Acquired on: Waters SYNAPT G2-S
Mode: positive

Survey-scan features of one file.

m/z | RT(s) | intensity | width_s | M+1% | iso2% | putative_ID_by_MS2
187.126 | 17 | 4.6e2 | 10 | - | - |
110.009 | 34 | 1.9e5 | 22 | - | - |
125.986 | 34 | 1.9e4 | 22 | - | - |
144.992 | 34 | 1.6e3 | 22 | - | - |
170.092 | 37 | 2.6e4 | 12 | - | - |
136.932 | 37 | 1.3e3 | 23 | - | - |
144.102 | 42 | 4.3e6 | 13 | 7 | - |
138.055 | 42 | 1.2e5 | 19 | - | - | C7H8NO2+
114.066 | 42 | 1.1e5 | 17 | - | - |
182.058 | 42 | 4.1e4 | 22 | - | - |
166.084 | 42 | 3.8e4 | 22 | - | - |
130.087 | 42 | 4.2e3 | 17 | - | - |
110.071 | 42 | 2.2e3 | 20 | - | - |
125.071 | 42 | 1.4e3 | 23 | - | - |
142.948 | 42 | 9.5e2 | 20 | - | - |
229.118 | 46 | 5.8e3 | 12 | - | - |
156.077 | 46 | 5.1e3 | 17 | - | - |
217.154 | 46 | 4.2e3 | 20 | - | - |
126.091 | 46 | 2.9e3 | 27 | - | - |
123.055 | 46 | 1.5e3 | 12 | - | - |
245.077 | 46 | 1.4e3 | 17 | - | - |
169.061 | 46 | 8.9e2 | 12 | - | - |
219.048 | 46 | 8.9e2 | 23 | - | - |
158.913 | 46 | 8.9e2 | 12 | - | - |
132.066 | 46 | 8.0e2 | 17 | - | - |
251.101 | 46 | 8.0e2 | 17 | - | - |
259.092 | 46 | 7.5e2 | 23 | - | - |
127.050 | 46 | 6.9e2 | 17 | - | - |
252.972 | 51 | 3.6e3 | 20 | - | - |
144.065 | 51 | 2.2e3 | 17 | - | - |
158.118 | 51 | 1.7e3 | 17 | - | - |
226.069 | 51 | 1.4e3 | 13 | - | - |
154.061 | 51 | 1.2e3 | 23 | - | - |
114.091 | 51 | 3.9e2 | 41 | - | - |
215.016 | 54 | 5.6e4 | 17 | 5 | 2 |
166.072 | 54 | 9.1e3 | 12 | - | - |
236.998 | 54 | 5.5e3 | 17 | 6 | - |
137.046 | 54 | 3.8e3 | 12 | - | - |
423.008 | 54 | 3.2e3 | 12 | - | - |
230.989 | 54 | 3.1e3 | 17 | - | - |
